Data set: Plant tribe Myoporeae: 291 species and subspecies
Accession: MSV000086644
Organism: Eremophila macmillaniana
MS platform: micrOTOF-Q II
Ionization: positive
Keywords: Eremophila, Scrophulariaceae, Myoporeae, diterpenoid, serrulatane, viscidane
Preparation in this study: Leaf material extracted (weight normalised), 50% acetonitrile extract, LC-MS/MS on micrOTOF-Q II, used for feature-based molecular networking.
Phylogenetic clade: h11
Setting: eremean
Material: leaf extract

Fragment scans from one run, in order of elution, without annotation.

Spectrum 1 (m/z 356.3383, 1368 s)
strong (>30%): 62.0596
medium (5-30%): 339.3266 338.3419 109.1002 97.1021 95.0842 85.1012 83.0860 81.0691 71.0845

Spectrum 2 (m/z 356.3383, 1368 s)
strong (>30%): 71.0849 62.0601
medium (5-30%): 339.3286 338.3423 109.1013 97.1005 95.0854 85.1010 83.0834 81.0692

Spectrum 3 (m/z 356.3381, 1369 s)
strong (>30%): 62.0601
medium (5-30%): 339.3270 338.3412 109.0987 97.1000 95.0857 85.1007 83.0850 81.0687 71.0861

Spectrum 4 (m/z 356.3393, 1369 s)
strong (>30%): 339.3253 62.0606
medium (5-30%): 340.3260 338.3426 97.1004 95.0865 85.1010 81.0705 71.0857 67.0542

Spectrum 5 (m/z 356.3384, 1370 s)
strong (>30%): 62.0601
medium (5-30%): 339.3265 338.3409 109.1013 97.1006 95.0873 85.1012 81.0699 71.0852 69.0680

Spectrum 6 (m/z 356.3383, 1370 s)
strong (>30%): 62.0600
medium (5-30%): 339.3293 338.3432 109.1010 97.1048 95.0861 85.1011 83.0854 81.0702 71.0846

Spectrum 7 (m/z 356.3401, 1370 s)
strong (>30%): 339.3293 71.0853 62.0605
medium (5-30%): 338.3426 109.1016 97.1014 95.0866 85.1003 83.0834 81.0681

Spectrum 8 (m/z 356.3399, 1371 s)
strong (>30%): 62.0601
medium (5-30%): 340.3303 339.3251 338.3393 109.1006 95.0857 85.0999 83.0848 81.0692 71.0849

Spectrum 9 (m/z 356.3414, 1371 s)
strong (>30%): 71.0865 62.0603
medium (5-30%): 339.3296 338.3432 109.1003 97.1012 95.0851 85.1009 83.0847 81.0701

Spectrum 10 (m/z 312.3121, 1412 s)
strong (>30%): 116.1064 102.0895 88.0738
medium (5-30%): 256.2797 100.0765 88.0977 85.0984

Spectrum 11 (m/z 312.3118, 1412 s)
strong (>30%): 102.0917 97.1032 88.0752 74.0582 71.0863
medium (5-30%): 200.1994 116.1059 109.1022 95.0835 86.0598

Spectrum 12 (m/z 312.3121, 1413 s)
strong (>30%): 102.0914 100.0756 88.0760 71.0867
medium (5-30%): 249.7772 195.0861 186.2095 102.1223 95.0845 69.0694

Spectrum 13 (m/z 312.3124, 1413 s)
strong (>30%): 102.0931 88.0740
medium (5-30%): 144.1393 135.1174 130.1199 100.0791 74.0595 71.0863 71.0475 60.0462

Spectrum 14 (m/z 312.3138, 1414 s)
strong (>30%): 102.0923 88.0764
medium (5-30%): 130.1203 116.1068 107.0835 100.0768 97.0658 85.1029 71.0866 69.0690

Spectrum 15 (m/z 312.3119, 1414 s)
strong (>30%): 102.0910 88.0761
medium (5-30%): 144.1366 130.1207 116.1072 100.0809 95.0861 89.0777 85.1027 71.0874

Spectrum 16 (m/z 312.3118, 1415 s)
strong (>30%): 116.1085 102.0890 97.1037 88.0756 71.0855
medium (5-30%): 158.1560 130.1245 114.0881 83.0457 74.0586

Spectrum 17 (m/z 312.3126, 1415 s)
strong (>30%): 102.0920 88.0751
medium (5-30%): 130.1232 116.1075 100.0755 97.0723 85.0991 83.0837 71.0866 69.0706

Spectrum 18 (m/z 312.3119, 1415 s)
strong (>30%): 102.0915 88.0755 74.0590
medium (5-30%): 130.1228 116.1076 100.0747 95.0857 86.0569 85.1015 69.0704

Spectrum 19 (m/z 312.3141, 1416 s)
strong (>30%): 102.0904 88.0771 74.0577
medium (5-30%): 200.1971 186.1885 172.1688 116.1109 109.1012 100.0782 71.0851

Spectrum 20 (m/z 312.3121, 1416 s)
strong (>30%): 116.1068 102.0904 88.0770 74.0609
medium (5-30%): 130.1213 109.1069 100.0797 85.1002 83.0834 71.0850

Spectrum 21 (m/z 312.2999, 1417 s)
strong (>30%): 102.0894 88.0753 74.0607
medium (5-30%): 256.2652 130.1226 125.0918 116.1067 100.0715 85.1000 83.0836

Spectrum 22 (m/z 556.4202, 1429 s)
strong (>30%): 335.2184 317.2109 289.2140 205.1946
medium (5-30%): 357.2096 336.2198 318.2125 206.2001 203.1903 121.1002

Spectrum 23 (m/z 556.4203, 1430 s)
strong (>30%): 335.2199 317.2098 205.1931
medium (5-30%): 336.2259 318.2141 290.2181 289.2161 206.1996 121.1014 81.0723

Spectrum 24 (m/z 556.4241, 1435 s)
strong (>30%): 335.2219 317.2086 205.1943
medium (5-30%): 336.2201 318.2101 289.2133 271.2007 206.1989 121.1008 81.0692

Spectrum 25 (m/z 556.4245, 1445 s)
strong (>30%): 335.2216 317.2094 289.2144 205.1945
medium (5-30%): 336.2255 318.2159 290.2126 271.1970 206.1980 121.0995

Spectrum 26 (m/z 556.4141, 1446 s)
strong (>30%): 335.2198 317.2072 205.1938
medium (5-30%): 336.2254 318.2189 290.2216 289.2117 271.1996 206.1992 121.0994

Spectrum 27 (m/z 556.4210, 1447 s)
strong (>30%): 335.2209 317.2109 205.1949
medium (5-30%): 336.2206 318.2199 290.2193 289.2161 275.1951 206.1992 121.1012

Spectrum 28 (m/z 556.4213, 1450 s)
strong (>30%): 335.2206 317.2096 205.1958
medium (5-30%): 336.2241 318.2156 289.2151 206.2016 121.1009
weak (<5%): 271.2025 95.0848

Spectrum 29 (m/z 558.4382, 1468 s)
strong (>30%): 337.2387 319.2250 205.1958
medium (5-30%): 488.9160 357.1985 338.2337 320.2296 301.2172 206.1984 121.1010

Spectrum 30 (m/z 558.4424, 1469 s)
strong (>30%): 337.2378 319.2246 205.1946
medium (5-30%): 357.1996 338.2371 337.3171 320.2216 301.2214 206.1994 121.1001
